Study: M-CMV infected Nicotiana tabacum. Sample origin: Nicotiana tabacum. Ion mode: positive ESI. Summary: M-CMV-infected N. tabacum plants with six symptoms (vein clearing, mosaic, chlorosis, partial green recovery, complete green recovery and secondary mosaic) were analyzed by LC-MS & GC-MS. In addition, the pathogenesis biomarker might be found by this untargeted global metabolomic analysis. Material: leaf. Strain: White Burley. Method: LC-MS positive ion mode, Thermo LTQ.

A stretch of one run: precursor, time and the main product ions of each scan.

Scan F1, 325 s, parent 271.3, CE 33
strong (>30%): 215.2 201.1 187.1 173.1 229.1 147.0 161.1
medium (5-30%): 175.1 158.9 149.2 133.1 189.2 163.1 177.1

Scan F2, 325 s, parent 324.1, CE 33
strong (>30%): 305.2 306.2 291.3
medium (5-30%): 307.3 288.4 271.4 287.4 221.5 308.8 100.0 239.3 259.9 279.3 262.4

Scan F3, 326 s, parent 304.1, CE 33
strong (>30%): 286.9
medium (5-30%): 199.1
weak (<5%): 271.3

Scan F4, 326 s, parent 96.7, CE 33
strong (>30%): 95.8 97.0

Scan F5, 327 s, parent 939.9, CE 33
strong (>30%): 681.5 659.5 682.6 660.6
medium (5-30%): 683.6 775.8 661.5 776.8
weak (<5%): 519.5

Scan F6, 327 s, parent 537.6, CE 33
strong (>30%): 259.0 375.5 203.2 519.1
medium (5-30%): 185.0 504.1 281.2 481.4 520.2 429.4 260.1 376.5 357.3 521.1

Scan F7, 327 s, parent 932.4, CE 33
strong (>30%): 591.4 862.8 653.6 573.7
medium (5-30%): 335.3 593.5 863.8 287.2 313.4 633.8 674.9 654.7 899.0 594.6

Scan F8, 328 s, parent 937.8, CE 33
strong (>30%): 681.5 659.6
medium (5-30%): 682.6 660.6 775.8 519.5
weak (<5%): 497.5 776.8

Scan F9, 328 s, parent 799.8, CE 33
strong (>30%): 521.5 519.5
medium (5-30%): 522.6 520.5

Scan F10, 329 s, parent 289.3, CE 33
strong (>30%): 271.3
medium (5-30%): 231.3 215.1 245.1 135.0 133.0 201.2 161.2
weak (<5%): 179.1 233.2 205.2 123.1 229.2 175.0

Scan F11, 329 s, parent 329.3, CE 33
strong (>30%): 311.2
medium (5-30%): 312.5
weak (<5%): 282.4 256.3 210.2 296.6 187.0

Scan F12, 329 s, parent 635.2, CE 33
strong (>30%): 329.4
